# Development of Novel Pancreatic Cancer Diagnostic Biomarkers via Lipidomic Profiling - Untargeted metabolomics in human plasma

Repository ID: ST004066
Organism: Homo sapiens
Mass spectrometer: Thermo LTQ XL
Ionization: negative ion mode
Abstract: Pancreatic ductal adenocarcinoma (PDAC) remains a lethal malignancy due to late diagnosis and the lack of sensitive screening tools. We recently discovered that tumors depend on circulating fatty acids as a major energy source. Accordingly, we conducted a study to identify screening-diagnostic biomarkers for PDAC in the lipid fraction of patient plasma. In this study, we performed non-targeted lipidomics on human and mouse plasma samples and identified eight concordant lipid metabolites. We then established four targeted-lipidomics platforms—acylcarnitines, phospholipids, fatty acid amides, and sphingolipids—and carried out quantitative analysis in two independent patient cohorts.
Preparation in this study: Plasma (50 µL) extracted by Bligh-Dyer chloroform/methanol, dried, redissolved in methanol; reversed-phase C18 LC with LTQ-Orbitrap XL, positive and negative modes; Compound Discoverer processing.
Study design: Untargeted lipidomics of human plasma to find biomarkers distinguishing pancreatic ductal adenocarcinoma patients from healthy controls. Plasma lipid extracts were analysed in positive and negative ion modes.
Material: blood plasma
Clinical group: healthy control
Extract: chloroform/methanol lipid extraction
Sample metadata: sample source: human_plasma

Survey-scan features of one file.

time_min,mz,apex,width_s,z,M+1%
5.34,299.3,7.8e4,31,-,-
5.35,313.3,7.6e4,18,-,-
5.39,257.2,8.7e4,10,-,-
5.39,285.2,8.4e4,30,-,-
5.39,243.2,7.8e4,4,-,-
5.40,271.2,6.9e4,8,-,-
5.40,215.2,5.5e4,4,-,-
5.42,173.1,8.6e4,17,-,-
5.43,187.1,1.1e5,12,-,-
5.43,243.2,8.9e4,12,-,-
5.43,173.1,7.3e4,10,-,-
5.43,187.1,7.1e4,4,-,-
5.43,229.2,6.6e4,9,-,-
5.43,201.1,6.5e4,11,-,-
5.44,215.1,6.5e4,11,-,-
5.46,405.3,1.3e5,6,-,-
5.46,419.3,1.0e5,8,-,-
5.46,447.4,8.2e4,7,-,-
5.46,391.3,7.7e4,6,-,-
5.47,433.3,8.3e4,8,-,-
5.56,885.5,1.7e5,10,1,50
5.63,327.3,3.5e4,7,-,-
5.74,215.1,5.2e4,34,-,-
5.77,355.3,6.6e4,8,-,-
5.77,425.4,4.3e4,48,-,-
5.77,344.0,3.7e4,11,-,-
5.82,381.3,5.9e4,4,-,-
5.86,117.0,3.8e4,15,-,-
5.92,181.0,5.0e4,23,-,-
5.94,103.0,3.6e4,8,-,-
5.98,159.1,3.3e4,4,-,-
6.01,257.2,6.3e4,35,-,-
6.01,293.2,3.7e4,33,-,-
6.02,271.2,5.6e4,45,-,-
6.07,719.5,8.6e4,13,1,39
6.07,327.3,4.0e4,40,-,-
6.07,355.3,3.4e4,24,-,-
6.08,229.2,8.1e4,55,-,-
6.08,643.6,7.5e4,6,-,-
6.08,243.2,6.7e4,62,-,-
6.08,201.1,6.7e4,42,-,-
6.09,285.2,6.0e4,40,-,-
6.10,173.1,1.1e5,38,-,-
6.11,257.2,6.4e4,28,-,-
6.11,215.2,5.4e4,42,-,-
6.11,313.3,4.9e4,58,-,-
6.11,341.3,3.7e4,31,-,-
6.15,745.5,1.4e5,8,1,39
6.28,181.0,3.2e4,12,-,-
6.38,173.1,1.2e5,6,-,-
6.40,733.5,3.9e4,5,-,-
6.42,187.1,7.8e4,60,-,-
6.42,215.2,5.5e4,28,-,-
6.42,131.1,2.7e4,19,-,-
6.43,201.1,7.3e4,26,-,-
6.43,159.1,5.3e4,39,-,-
6.44,145.1,5.0e4,40,-,-
6.46,383.4,3.1e4,5,-,-
6.48,138.0,3.4e4,33,-,-
6.53,250.1,1.3e5,21,-,-
6.53,824.5,9.8e4,8,1,51
6.65,800.5,3.1e4,6,-,-
6.71,737.5,1.2e4,4,-,-
6.73,747.6,2.6e5,7,1,46
6.73,395.4,1.1e4,3,-,-
6.82,850.6,8.2e4,8,1,51
6.86,762.5,1.2e4,4,-,-
6.91,776.5,3.9e4,7,1,45
6.91,187.1,2.1e4,7,-,-
6.96,582.5,1.8e4,5,-,-
6.97,826.6,9.7e4,7,1,46
7.00,251.1,2.0e4,35,-,-
7.07,852.6,1.6e4,9,-,-
7.11,802.6,1.4e5,12,1,46
7.25,187.1,4.0e4,10,-,-
7.25,201.1,3.5e4,10,-,-
7.25,159.1,2.8e4,9,-,-
7.25,215.2,2.7e4,10,-,-
7.25,138.0,2.4e4,9,-,-
7.25,131.1,1.7e4,8,-,-
7.26,293.2,1.5e4,5,-,-
7.32,852.6,2.3e4,4,-,-
7.35,828.6,5.2e4,19,1,50
7.40,764.5,2.7e4,4,-,-
7.41,722.5,7.6e4,5,1,43
7.43,271.2,3.2e4,5,-,-
7.43,369.3,2.3e4,9,-,-
7.44,395.4,5.7e4,9,-,-
7.44,409.4,5.6e4,9,-,-
7.44,437.4,3.6e4,10,-,-
7.44,341.3,2.8e4,12,-,-
7.44,355.3,2.7e4,11,-,-
7.44,439.4,2.2e4,5,-,-
7.47,113.0,7.2e5,7,-,-
7.47,748.5,1.1e5,6,1,46
7.47,381.4,6.5e4,9,-,-
7.47,423.4,4.6e4,10,-,-
7.47,299.3,4.3e4,12,-,-
7.47,271.2,4.2e4,8,-,-
7.47,313.3,3.8e4,12,-,-
7.47,451.5,2.8e4,8,-,-
7.47,453.4,2.7e4,6,-,-
7.50,257.2,4.2e4,16,-,-
7.50,285.2,3.5e4,16,-,-
7.50,327.3,3.4e4,13,-,-
7.51,187.1,3.0e4,18,-,-
7.52,243.2,4.1e4,17,-,-
7.52,229.2,4.0e4,18,-,-
7.52,201.1,3.2e4,5,-,-
7.52,215.2,3.1e4,14,-,-
7.56,173.1,6.9e4,11,-,-
7.56,187.1,4.2e4,12,-,-
7.56,201.1,3.4e4,7,-,-
7.56,169.0,2.4e4,112,-,-
7.61,145.1,2.8e4,10,-,-
7.61,138.0,2.7e4,6,-,-
7.63,775.6,5.8e4,6,1,43
7.69,878.6,2.8e4,8,-,-
7.69,778.6,1.6e4,4,-,-
7.77,790.5,6.6e3,4,-,-
7.80,805.6,5.9e4,13,-,-
7.85,804.6,1.3e5,13,-,-
7.85,806.6,1.5e4,11,-,-
7.97,854.6,5.1e4,9,1,46
7.98,313.3,1.4e4,11,-,-
7.98,327.3,1.4e4,8,-,-
8.04,250.1,1.4e5,102,1,17
8.13,830.6,8.7e4,15,1,53
8.25,243.2,2.9e4,7,-,-
8.28,201.1,4.5e4,8,-,-
8.30,173.1,9.5e4,9,-,-
8.32,243.2,3.9e4,5,-,-
8.34,215.2,3.7e4,12,-,-
8.36,181.0,2.3e4,10,-,-
8.36,341.3,1.8e4,14,-,-
8.52,856.6,5.1e4,15,1,47
8.52,251.1,1.8e4,8,-,-
8.63,138.0,3.2e4,178,-,-
8.63,327.3,2.2e4,46,-,-
8.68,173.1,1.2e5,16,-,-
8.68,187.1,7.9e4,27,-,-
8.68,145.1,4.8e4,31,-,-
8.68,159.1,4.6e4,47,-,-
8.68,293.2,2.3e4,46,-,-
8.69,243.2,4.7e4,14,-,-
8.73,103.0,2.7e4,21,-,-
8.73,249.0,2.1e4,6,-,-
8.74,201.1,6.3e4,25,-,-
8.76,229.2,6.2e4,28,-,-
8.76,243.2,4.8e4,16,-,-
8.82,131.1,2.4e4,48,-,-
8.83,803.6,3.1e4,8,-,-
9.00,833.6,2.8e4,14,-,-
9.04,251.1,1.6e4,14,-,-
9.09,832.6,5.7e4,15,-,-
9.13,91.0,2.4e4,21,-,-
9.13,855.7,2.1e4,9,-,-
9.33,187.1,7.6e4,71,-,-
9.33,327.3,2.8e4,75,-,-
9.34,173.1,1.2e5,73,-,-
9.34,229.2,6.7e4,69,-,-
9.34,201.1,6.5e4,14,-,-
9.34,215.2,5.4e4,35,-,-
9.34,243.2,5.0e4,16,-,-
9.34,157.0,2.4e4,23,-,-
9.43,201.1,5.8e4,19,-,-
9.44,169.0,2.0e4,9,-,-
9.59,243.2,4.4e4,3,-,-
9.67,243.2,4.7e4,5,-,-
9.67,169.0,2.1e4,11,-,-
9.74,243.2,5.0e4,7,-,-
9.79,201.1,5.9e4,10,-,-
9.79,313.3,3.2e4,70,-,-
9.85,293.2,3.1e4,70,-,-
9.86,159.1,3.6e4,41,-,-
9.94,243.2,5.4e4,5,-,-
9.99,201.1,6.7e4,8,-,-
10.01,257.2,5.7e4,69,-,-
10.01,243.2,5.7e4,4,-,-
10.01,341.3,2.5e4,48,-,-
10.03,201.1,6.4e4,4,-,-
10.03,215.2,5.3e4,36,-,-
10.03,285.2,4.6e4,69,-,-
10.03,175.0,3.6e4,45,-,-
10.12,299.3,3.7e4,70,-,-
10.15,113.0,3.6e5,68,-,-
10.15,181.0,6.9e4,61,-,-
10.15,249.0,5.7e4,58,-,-
10.15,130.0,4.7e4,37,-,-
10.16,103.0,6.3e4,58,-,-
10.17,243.2,5.1e4,10,-,-
10.17,139.0,3.0e4,54,-,-
10.25,201.1,6.2e4,11,-,-
10.26,243.2,4.6e4,4,-,-
10.32,169.0,2.2e4,25,-,-
10.38,831.7,3.8e4,13,-,-
10.39,857.7,4.3e4,15,1,51
10.39,239.1,1.4e4,7,-,-
10.58,201.1,5.8e4,6,-,-
10.63,201.1,6.0e4,34,-,-
10.63,293.2,2.7e4,20,-,-
10.83,666.6,5.8e4,12,1,44
10.87,656.6,5.9e4,12,1,40
10.88,682.6,5.9e4,13,1,68
10.88,692.6,4.7e4,12,-,-
11.02,130.0,5.3e4,25,-,-
11.02,187.1,4.3e4,42,-,-
11.02,169.0,2.6e4,17,-,-
11.03,243.2,5.2e4,39,-,-
11.03,271.2,4.2e4,43,-,-
11.03,159.1,3.3e4,31,-,-
11.03,313.3,3.1e4,11,-,-
11.03,293.2,2.8e4,14,-,-
11.03,327.3,2.7e4,10,-,-
11.08,157.0,2.4e4,5,-,-
11.09,215.2,4.4e4,6,-,-
11.39,243.2,2.8e4,26,-,-
11.49,313.3,1.4e4,26,-,-
11.66,138.0,1.5e4,21,-,-
11.86,670.6,3.0e4,10,-,-
11.86,680.6,2.0e4,9,-,-
11.90,316.9,1.7e4,44,-,-
11.98,170.9,1.7e4,44,-,-
12.04,187.1,2.7e4,17,-,-
12.04,227.0,1.4e4,40,-,-
12.08,105.0,1.9e4,52,-,-
12.17,238.9,2.4e4,54,-,-
12.44,187.1,3.3e4,60,-,-
12.44,138.0,1.5e4,5,-,-
12.47,159.1,2.0e4,26,-,-
12.53,313.3,1.7e4,25,-,-
12.53,327.3,1.3e4,21,-,-
12.57,243.2,2.7e4,60,-,-
12.68,299.3,2.0e4,56,-,-
12.68,138.0,1.3e4,12,-,-
13.02,684.6,9.0e4,15,1,47
13.02,694.6,4.6e4,17,1,49
13.02,711.6,2.3e4,10,-,-
13.04,316.9,1.7e4,79,-,-
13.29,227.0,1.7e4,67,-,-
13.31,299.3,1.4e4,19,-,-
13.60,187.1,2.7e4,21,-,-
13.76,187.1,2.7e4,10,-,-
14.17,187.1,5.6e4,19,-,-
14.43,169.0,2.9e4,20,-,-
14.45,187.1,5.4e4,46,-,-
14.45,243.2,4.7e4,149,-,-
14.45,215.2,4.1e4,181,-,-
14.45,271.2,4.0e4,171,-,-
14.45,299.3,3.5e4,177,-,-
14.45,313.3,3.0e4,142,-,-
14.45,138.0,3.0e4,189,-,-
14.47,257.2,4.7e4,171,-,-
14.66,169.0,2.5e4,20,-,-
14.76,229.2,5.6e4,173,-,-
15.13,187.1,5.7e4,111,-,-
15.13,316.9,2.7e4,4,-,-
15.14,285.2,3.8e4,176,-,-
15.14,169.0,2.7e4,16,-,-
15.61,169.0,2.5e4,17,-,-
16.17,169.0,2.7e4,84,-,-
16.29,316.9,2.6e4,14,-,-
16.96,187.1,3.5e4,8,-,-
17.03,62.0,2.5e4,15,-,-
17.07,139.0,4.9e4,49,-,-
17.10,147.0,1.4e5,25,-,-
17.10,119.9,7.9e4,41,-,-
17.10,94.9,3.1e4,24,-,-
17.10,229.2,3.0e4,13,-,-
17.10,121.9,2.6e4,19,-,-
17.24,92.9,3.0e4,20,-,-
17.36,228.9,4.0e4,22,-,-
17.37,170.9,8.4e4,16,-,-
17.40,238.9,1.4e5,15,-,-
17.40,240.9,4.9e4,7,-,-
17.42,249.0,2.7e5,11,-,-
17.42,105.0,8.0e4,18,-,-
17.43,316.9,1.1e5,8,-,-
17.43,130.0,1.1e5,20,-,-
17.43,306.9,8.4e4,12,-,-
17.47,295.0,1.3e5,11,-,-
17.48,227.0,3.0e5,11,-,-
17.48,310.9,1.1e5,15,-,-
17.49,216.9,1.3e5,12,-,-
17.49,161.0,7.7e4,6,-,-
17.50,159.0,4.5e5,9,-,-
17.50,148.9,1.5e5,8,-,-
17.50,273.0,8.7e4,4,-,-
17.51,288.9,1.5e5,6,-,-
17.51,304.9,8.0e4,5,-,-
17.52,278.9,8.7e4,4,-,-
17.52,150.9,7.0e4,4,-,-
17.55,166.9,8.4e4,56,-,-
17.56,191.9,6.7e4,15,-,-
17.56,300.9,5.7e4,4,-,-
17.59,154.9,6.0e4,24,-,-
17.62,147.0,1.7e5,78,-,-
17.75,92.9,7.2e4,54,-,-
17.78,119.9,1.4e5,77,-,-
17.78,344.0,8.0e4,48,-,-
17.83,191.9,4.0e4,9,-,-
18.01,91.0,5.2e5,3,-,-
18.02,94.9,7.6e4,62,-,-
18.29,91.0,6.7e5,3,-,-
18.39,91.0,8.6e5,7,-,-
18.39,170.9,2.3e5,3,-,-
18.39,169.0,8.0e4,110,-,-
18.61,141.0,2.3e5,9,-,-
18.85,89.0,8.5e4,54,-,-
18.95,166.9,5.0e4,4,-,-
19.18,91.0,9.2e5,4,-,-
19.23,187.1,4.8e4,5,-,-
19.44,119.9,5.8e4,20,-,-
19.48,187.1,5.8e4,10,-,-
19.74,187.1,5.9e4,6,-,-
